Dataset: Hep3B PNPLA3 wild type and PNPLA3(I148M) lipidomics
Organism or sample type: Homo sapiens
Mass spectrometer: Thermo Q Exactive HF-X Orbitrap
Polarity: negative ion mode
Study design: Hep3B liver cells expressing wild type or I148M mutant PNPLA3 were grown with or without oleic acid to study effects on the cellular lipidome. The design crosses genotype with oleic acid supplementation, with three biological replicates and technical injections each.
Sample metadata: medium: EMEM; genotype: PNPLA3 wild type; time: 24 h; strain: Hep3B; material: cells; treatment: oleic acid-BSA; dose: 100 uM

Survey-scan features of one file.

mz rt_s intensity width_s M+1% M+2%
769.623 941 3.4e5 7 47 13
696.614 941 1.8e5 7 61 -
214.432 941 1.7e5 11 - -
810.601 941 1.1e5 8 - -
690.944 941 8.6e4 4 - -
758.980 941 4.8e4 5 - -
808.667 942 2.9e5 7 52 23
1062.640 942 1.9e5 19 - -
995.656 942 1.8e5 15 - -
715.626 942 1.7e5 10 - -
776.641 942 1.6e5 5 - -
1123.607 942 1.4e5 13 60 -
652.588 942 1.4e5 5 47 -
990.645 942 8.9e4 4 - -
242.994 942 5.9e4 7 - -
799.660 943 2.2e5 13 - -
778.638 943 1.3e5 21 - -
1009.624 943 1.3e5 12 - -
720.577 943 1.0e5 5 69 -
592.567 943 9.1e4 7 - -
214.419 943 8.8e4 14 - -
842.632 943 6.3e4 16 - -
302.831 943 6.3e4 16 - -
611.561 943 6.2e4 21 - -
764.603 943 2.5e5 9 46 -
857.751 943 2.0e5 12 - -
731.621 943 1.7e5 16 - -
858.145 943 1.4e5 6 - -
909.689 943 1.4e5 10 55 -
796.587 943 1.1e5 10 - -
1007.898 943 1.0e5 13 - -
214.425 943 1.0e5 13 - -
1039.644 943 7.9e4 15 - -
681.613 943 7.5e4 16 - -
1020.719 943 7.2e4 6 - -
280.983 943 7.2e4 29 - -
1806.324 943 7.1e4 10 132 -
214.670 943 6.5e4 13 - -
1875.314 943 5.3e4 5 - -
791.611 943 4.8e4 6 - -
693.652 944 2.7e5 10 61 -
792.613 944 2.6e5 19 - -
1738.340 944 1.8e5 8 118 47
761.639 944 1.8e5 9 57 -
858.580 944 1.5e5 13 - -
795.636 944 1.4e5 13 - -
1029.872 944 1.4e5 13 - -
1129.624 944 1.2e5 19 - -
1191.593 944 8.7e4 13 - -
915.632 944 8.4e4 24 - -
297.162 944 8.1e4 6 - -
973.657 944 7.2e4 14 - -
482.336 944 7.0e4 21 - -
1063.642 944 6.7e4 13 - -
1095.853 945 3.0e5 12 75 33
777.635 945 3.0e5 33 - -
709.646 945 2.8e5 23 62 -
847.648 945 2.6e5 11 54 45
874.667 945 2.1e5 12 55 -
865.041 945 1.9e5 8 - -
850.402 945 1.8e5 8 - -
214.428 945 1.6e5 19 - -
811.582 945 1.4e5 20 61 -
943.712 945 1.2e5 14 58 -
851.394 945 9.3e4 3 - -
1075.886 945 8.4e4 10 - -
795.589 945 8.0e4 12 - -
500.439 945 7.2e4 9 - -
1197.611 945 6.9e4 12 - -
727.598 945 6.6e4 12 - -
242.176 945 6.1e4 12 - -
841.622 945 5.6e4 13 - -
917.637 945 5.6e4 6 - -
440.419 945 5.4e4 6 - -
1061.637 946 2.9e5 20 - -
769.571 946 2.0e5 35 - -
1055.619 946 2.0e5 17 52 -
971.656 946 2.0e5 13 - -
473.282 946 1.4e5 26 - -
743.595 946 1.3e5 20 42 -
983.840 946 1.2e5 7 50 -
859.634 946 1.2e5 23 - -
702.587 946 1.0e5 18 - -
858.225 946 8.6e4 12 - -
455.410 946 6.5e4 12 - -
742.632 946 6.5e4 44 - -
1077.610 946 6.2e4 14 - -
462.322 946 5.3e4 19 - -
581.527 947 1.6e5 27 44 -
649.513 947 1.3e5 33 - -
829.593 947 8.6e4 12 - -
1130.629 947 8.2e4 17 - -
1051.827 947 8.0e4 6 - -
1010.630 947 7.2e4 15 - -
243.160 947 4.3e4 29 - -
677.545 948 1.8e5 66 56 -
941.637 948 1.7e5 15 75 -
1611.277 948 1.3e5 7 100 -
1585.259 948 7.8e4 7 105 -
1008.901 948 7.3e4 14 - -
236.105 948 7.2e4 26 - -
513.451 948 5.5e4 27 - -
840.574 949 3.8e5 10 51 -
934.578 949 1.5e5 7 43 -
972.657 949 1.4e5 13 - -
908.562 949 1.1e5 8 - -
902.544 949 6.5e4 4 - -
215.128 949 4.6e4 44 - -
481.332 950 1.5e5 23 - -
778.561 950 9.9e4 39 - -
928.562 950 9.2e4 7 - -
870.667 950 7.6e4 6 - -
860.591 950 6.0e4 11 - -
716.618 950 5.8e4 10 - -
315.254 950 4.8e4 17 - -
857.856 950 3.9e4 9 - -
738.586 951 1.1e5 6 - -
914.590 951 7.8e4 5 - -
207.088 951 6.3e4 36 - -
674.610 951 5.6e4 4 - -
215.092 951 4.7e4 14 - -
618.583 951 2.5e5 5 42 -
654.560 951 1.9e5 5 32 29
1234.763 951 1.5e5 6 66 -
367.264 951 7.6e4 8 - -
1467.854 951 7.5e4 5 71 -
1353.863 951 7.0e4 5 98 -
329.233 951 4.5e4 13 - -
746.571 952 2.4e5 7 55 -
691.567 952 1.7e5 9 56 -
681.579 952 1.6e5 6 46 -
1409.886 952 1.3e5 5 77 -
670.600 952 1.0e5 4 - -
221.154 952 7.0e4 33 - -
294.179 952 6.5e4 21 - -
779.566 952 4.7e4 16 - -
693.617 952 4.5e4 5 - -
229.144 952 4.4e4 6 - -
818.630 953 1.4e5 19 49 -
782.652 953 1.3e5 5 58 -
595.325 953 5.0e4 25 - -
311.223 953 3.7e4 22 - -
896.643 954 3.4e5 6 52 20
1198.804 954 9.3e4 6 - -
814.563 954 3.8e4 11 - -
825.622 955 2.4e5 13 - -
744.598 955 6.5e4 11 - -
1383.871 955 5.3e4 4 - -
892.604 955 4.9e4 11 - -
977.676 955 4.4e4 4 - -
1222.803 956 1.3e5 6 79 31
900.598 956 4.6e4 15 - -
862.690 956 4.1e4 6 - -
285.207 957 3.9e4 5 - -
916.601 958 1.6e5 7 71 -
802.560 958 7.2e4 60 - -
541.483 958 4.3e4 30 - -
230.986 958 4.1e4 40 - -
861.595 958 4.0e4 24 - -
816.573 959 6.8e4 12 - -
826.630 959 6.7e4 12 - -
1644.334 959 6.3e4 8 - -
500.439 959 4.6e4 16 - -
928.626 960 1.4e5 22 57 -
1163.751 960 4.9e4 14 - -
757.647 960 4.5e4 28 - -
874.630 960 1.7e5 7 62 -
954.642 960 1.2e5 18 62 -
1036.626 960 7.0e4 15 - -
647.466 960 6.8e4 70 - -
1029.606 960 6.7e4 15 - -
872.564 960 4.2e4 27 - -
961.619 961 1.3e5 13 42 -
821.631 961 7.4e4 12 57 72
742.574 961 5.2e4 11 - -
945.640 961 4.8e4 15 - -
868.644 962 1.9e5 21 51 -
640.589 962 1.6e5 6 42 -
818.591 962 1.1e5 14 - -
1645.338 962 6.3e4 10 - -
918.620 962 5.8e4 13 - -
760.513 962 4.4e4 18 - -
1097.592 962 4.4e4 12 - -
791.612 962 4.3e4 14 - -
525.489 962 4.1e4 20 - -
967.635 963 2.7e5 17 50 21
710.627 963 2.0e5 4 52 -
1035.623 963 1.1e5 21 - -
708.577 963 1.0e5 10 61 -
766.539 963 4.9e4 13 - -
1030.608 963 4.2e4 14 - -
723.497 963 4.1e4 13 - -
783.614 963 4.0e4 11 - -
778.617 964 2.4e5 6 47 19
786.602 964 1.1e5 8 51 -
733.579 964 8.7e4 6 - -
937.675 964 7.3e4 21 - -
1103.610 964 5.4e4 23 - -
716.616 964 4.3e4 26 - -
894.659 965 1.4e5 21 56 -
